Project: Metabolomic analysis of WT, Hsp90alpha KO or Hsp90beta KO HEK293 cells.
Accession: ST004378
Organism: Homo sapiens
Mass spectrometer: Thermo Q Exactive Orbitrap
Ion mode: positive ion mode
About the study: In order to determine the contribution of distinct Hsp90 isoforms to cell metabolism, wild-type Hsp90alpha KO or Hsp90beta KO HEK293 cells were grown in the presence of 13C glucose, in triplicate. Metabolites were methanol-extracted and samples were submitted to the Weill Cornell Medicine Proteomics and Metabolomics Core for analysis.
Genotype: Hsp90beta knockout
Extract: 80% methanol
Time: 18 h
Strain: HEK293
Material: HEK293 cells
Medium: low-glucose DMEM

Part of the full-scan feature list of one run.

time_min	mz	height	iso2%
9.12	262.981	1.1e5	-
9.12	281.054	8.7e4	-
9.12	265.077	7.8e4	-
9.12	197.058	6.3e4	-
9.12	378.133	5.5e4	-
9.12	248.124	5.3e4	-
9.12	194.048	5.2e4	-
9.12	117.066	4.5e4	-
9.12	271.097	4.3e4	-
9.12	194.102	4.0e4	-
9.12	406.131	3.1e4	-
9.14	186.112	5.6e4	-
9.16	107.967	4.2e4	-
9.16	148.993	3.0e4	-
9.16	197.053	2.6e4	-
9.18	137.065	2.6e4	-
9.20	225.029	4.3e4	-
9.20	380.166	3.1e4	-
9.22	429.092	1.5e5	-
9.22	179.994	5.0e4	-
9.22	207.097	4.8e4	-
9.22	410.120	3.4e4	-
9.22	505.078	3.3e4	-
9.22	489.101	2.7e4	-
9.22	238.074	2.7e4	-
9.25	388.138	1.5e5	-
9.25	412.127	1.0e5	-
9.25	247.004	9.2e4	-
9.25	389.142	7.1e4	-
9.25	434.108	4.1e4	-
9.25	464.102	3.8e4	-
9.27	128.953	2.2e5	-
9.27	164.930	4.3e4	-
9.27	371.113	3.4e4	-
9.29	177.087	1.1e5	-
9.31	261.144	6.7e4	-
9.31	260.171	4.8e4	-
9.31	159.076	4.0e4	-
9.31	111.092	3.3e4	-
9.33	247.140	1.4e5	-
9.33	401.214	4.2e4	-
9.33	243.109	3.7e4	-
9.33	248.043	3.4e4	-
9.33	191.164	2.8e4	-
9.33	166.059	2.8e4	-
9.33	250.009	2.7e4	-
9.35	183.043	1.3e5	-
9.35	245.026	7.9e4	-
9.35	270.025	7.2e4	-
9.35	286.003	6.0e4	-
9.35	206.102	4.7e4	-
9.35	375.062	4.5e4	-
9.35	229.049	3.2e4	-
9.35	391.027	3.0e4	-
9.35	397.045	3.0e4	-
9.35	270.075	2.9e4	-
9.35	353.068	2.8e4	-
9.38	149.027	2.3e5	-
9.38	204.009	9.2e4	-
9.38	286.053	7.3e4	-
9.38	247.129	5.5e4	-
9.38	227.007	3.9e4	-
9.38	369.046	3.7e4	-
9.38	167.053	3.5e4	-
9.38	225.991	2.8e4	-
9.40	148.097	1.4e5	-
9.40	234.108	6.0e4	-
9.40	256.090	3.7e4	-
9.40	374.106	3.3e4	-
9.40	390.083	3.2e4	-
9.40	254.080	2.9e4	-
9.40	267.975	2.8e4	-
9.40	344.133	2.7e4	-
9.42	229.118	1.4e5	-
9.42	350.153	5.3e4	-
9.42	308.091	4.7e4	-
9.42	80.948	4.7e4	-
9.42	263.073	2.6e4	-
9.44	285.058	1.1e5	-
9.44	198.089	1.0e5	-
9.44	375.198	7.2e4	-
9.44	290.159	5.5e4	-
9.44	291.063	5.0e4	-
9.44	209.073	4.0e4	-
9.44	113.034	2.9e4	-
9.46	269.081	1.8e5	-
9.46	263.061	6.0e4	-
9.46	279.038	5.0e4	-
9.46	307.040	4.3e4	-
9.46	252.144	3.1e4	-
9.46	317.181	2.7e4	-
9.48	326.085	1.1e5	-
9.48	147.022	7.1e4	-
9.48	786.162	5.0e4	-
9.48	320.065	4.6e4	-
9.48	235.080	4.5e4	-
9.48	467.119	3.6e4	-
9.48	286.139	2.9e4	-
9.48	166.107	2.7e4	-
9.50	213.098	1.5e5	-
